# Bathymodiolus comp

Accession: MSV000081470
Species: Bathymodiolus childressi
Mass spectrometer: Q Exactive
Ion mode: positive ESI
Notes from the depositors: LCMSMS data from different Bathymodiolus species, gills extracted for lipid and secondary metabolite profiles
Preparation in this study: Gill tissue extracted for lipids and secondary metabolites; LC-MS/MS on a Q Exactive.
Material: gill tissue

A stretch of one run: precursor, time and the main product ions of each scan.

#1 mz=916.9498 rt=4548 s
80.9483 = 215
90.9771 = 830
158.9639 = 409
198.9567 = 77
216.9226 = 370
226.9513 = 1000
319.8346 = 88
337.8445 = 94
381.8688 = 350
395.8866 = 668
409.9021 = 531
413.8983 = 94
454.8114 = 93
512.8484 = 173

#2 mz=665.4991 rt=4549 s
80.9484 = 46
90.9771 = 137
130.0029 = 214
148.0133 = 1000
158.9644 = 90
198.9573 = 92
216.9232 = 47
226.9510 = 126
540.4750 = 582
541.4786 = 81
548.6775 = 111
558.4854 = 794
559.4896 = 113
562.6904 = 44

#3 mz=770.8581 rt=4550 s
80.9483 = 130
90.9770 = 317
158.9640 = 260
184.0733 = 273
216.9224 = 167
226.9517 = 897
307.1347 = 198
443.1274 = 110
468.7388 = 358
482.7540 = 1000
496.7700 = 712
498.7486 = 139
516.7560 = 132
572.8199 = 162

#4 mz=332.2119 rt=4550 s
80.9482 = 10
98.9845 = 27
103.9562 = 11
131.9870 = 10
132.9585 = 11
268.2633 = 34
269.2665 = 78
270.2697 = 293
271.2726 = 30
272.2216 = 9
322.9021 = 20
332.2121 = 1000

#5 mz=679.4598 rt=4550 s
90.9769 = 84
158.9640 = 42
226.9510 = 42
498.6746 = 33
528.6867 = 72
546.6595 = 34
548.6703 = 35
562.6920 = 109
563.6942 = 36
564.6735 = 36
576.7080 = 118
577.7067 = 32
578.6854 = 39
679.4600 = 1000

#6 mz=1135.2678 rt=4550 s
80.9483 = 9
90.9770 = 83
158.9637 = 87
184.0739 = 14
216.9233 = 36
218.9206 = 12
226.9513 = 104
687.4832 = 10
796.5159 = 10
826.5889 = 9
1091.4735 = 7
1135.2700 = 1000

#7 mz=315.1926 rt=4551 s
62.9824 = 47
90.9771 = 40
102.9487 = 59
116.9644 = 50
144.9950 = 51
163.0056 = 79
240.2324 = 47
254.2117 = 1000
254.2478 = 489
255.2151 = 64
268.2636 = 45
269.2666 = 311
270.2426 = 69
270.2701 = 43

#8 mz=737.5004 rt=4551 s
62.9823 = 13
69.0707 = 14
80.9485 = 58
82.9453 = 14
90.9770 = 175
146.9814 = 35
158.9641 = 85
164.0089 = 13
198.9570 = 13
198.9750 = 51
216.9227 = 72
226.9511 = 123
496.7350 = 12
737.5029 = 1000

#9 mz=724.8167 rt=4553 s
90.9770 = 485
158.9636 = 280
226.9514 = 278
454.7215 = 615
468.7381 = 1000
482.7540 = 930
484.7318 = 202
504.7815 = 313
519.7669 = 201
544.7891 = 183
556.7184 = 207
562.6937 = 349
576.7053 = 363
590.7219 = 243

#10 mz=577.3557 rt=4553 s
62.9821 = 10
80.9484 = 46
90.9771 = 257
158.9639 = 211
188.9259 = 23
198.9561 = 28
216.9222 = 27
226.9513 = 77
236.9055 = 24
265.9057 = 8
383.1794 = 8
487.3215 = 24
505.3274 = 29
577.3534 = 1000

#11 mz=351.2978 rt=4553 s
139.0153 = 83
272.9830 = 65
274.9792 = 123
290.2451 = 1000
291.2485 = 71
292.2607 = 51
336.2743 = 47
351.2981 = 138

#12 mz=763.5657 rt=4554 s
90.9770 = 168
120.9660 = 64
158.9637 = 94
164.0086 = 84
198.9741 = 1000
216.9223 = 83
216.9846 = 81
218.9198 = 93
226.9515 = 234
299.1942 = 62
435.1874 = 145
487.2454 = 60
509.2231 = 58
763.5635 = 162
